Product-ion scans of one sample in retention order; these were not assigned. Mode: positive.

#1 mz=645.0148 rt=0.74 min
183.946 [3010];
206.044 [1416];
250.989 [2477];
251.931 [1947];
345.063 [3098];
346.846 [1682];
384.189 [2656];
431.847 [1682];
466.695 [2213];
475.065 [1859];
475.429 [2125];
497.805 [1682];
522.760 [1947];
579.019 [2036];
580.923 [2656];
642.829 [2125];
643.218 [2213];
645.020 [10000]

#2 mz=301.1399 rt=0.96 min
101.061 [700];
133.086 [1000];
164.081 [1000];
173.131 [933];
179.092 [733];
183.030 [1033];
183.074 [700];
185.069 [1033];
210.110 [833];
213.088 [1166];
224.110 [767];
237.095 [933];
242.127 [767];
253.251 [933];
254.937 [1400];
267.866 [833];
299.264 [1666];
301.138 [10000]

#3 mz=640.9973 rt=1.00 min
170.086 [1697];
327.066 [3215];
328.928 [1697];
338.853 [2233];
358.021 [2233];
374.924 [2233];
464.527 [3125];
470.063 [1608];
473.545 [2590];
479.687 [2142];
479.983 [2769];
540.975 [2411];
543.016 [2500];
545.149 [2233];
597.056 [1786];
602.031 [5625];
640.997 [10000]

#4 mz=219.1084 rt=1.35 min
118.002 [2274];
149.937 [2046];
153.946 [1667];
158.118 [1364];
173.952 [2728];
192.120 [1591];
195.971 [2576];
212.986 [1516];
217.000 [2046];
217.069 [1364];
217.103 [10000];
217.129 [3106];
219.107 [7353]

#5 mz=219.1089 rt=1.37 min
117.927 [3376];
163.070 [5061];
179.071 [5714];
191.067 [2986];
194.991 [3635];
217.101 [10000];
219.108 [7791]

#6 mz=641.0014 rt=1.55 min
285.892 [3333];
348.960 [5884];
380.008 [6274];
402.116 [4509];
406.944 [4509];
433.756 [4119];
440.833 [3726];
456.998 [3333];
471.190 [4314];
511.214 [3333];
516.807 [5098];
517.997 [3530];
524.955 [4119];
597.956 [3530];
601.979 [3921];
602.016 [10000];
605.044 [6665];
606.946 [3726]

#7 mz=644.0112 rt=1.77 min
249.949 [565];
326.929 [314];
352.882 [345];
404.757 [424];
418.916 [298];
427.010 [283];
499.499 [518];
543.069 [502];
545.959 [455];
548.923 [298];
570.804 [361];
583.024 [298];
621.771 [330];
622.015 [314];
640.994 [1412];
641.360 [330];
641.513 [738];
644.015 [10000]

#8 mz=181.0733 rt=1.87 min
85.029 [849];
92.057 [849];
113.964 [912];
124.049 [535];
139.040 [944];
139.960 [535];
152.953 [912];
157.976 [1100];
159.972 [723];
163.136 [660];
168.989 [1541];
176.983 [535];
181.073 [10000]

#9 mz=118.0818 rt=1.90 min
117.983 [551];
118.087 [10000]

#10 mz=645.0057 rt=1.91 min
112.037 [7373];
209.937 [5791];
280.958 [5791];
304.032 [10000];
307.994 [7373];
316.996 [7900];
329.963 [7373];
355.218 [9214];
392.974 [10000];
399.991 [6582];
419.024 [7109];
432.071 [7637];
481.019 [6055];
559.216 [5791];
578.957 [9477];
587.874 [7637];
600.963 [6582];
604.357 [6055]

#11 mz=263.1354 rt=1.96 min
87.095 [527];
132.032 [395];
148.893 [377];
202.947 [508];
221.882 [565];
232.049 [697];
254.909 [433];
261.130 [10000];
263.137 [2598]

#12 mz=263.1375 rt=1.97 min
125.092 [319];
133.105 [281];
138.991 [225];
179.178 [234];
195.964 [328];
214.924 [159];
215.053 [187];
247.940 [309];
261.131 [10000];
263.137 [2500]

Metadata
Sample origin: Homo sapiens
MS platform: maXis impact HD
Extract: 90% ethanol-water
Method: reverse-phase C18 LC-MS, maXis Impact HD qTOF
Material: stool (fecal swab)
Dataset: American Gut Phase 1 - Metabolomics
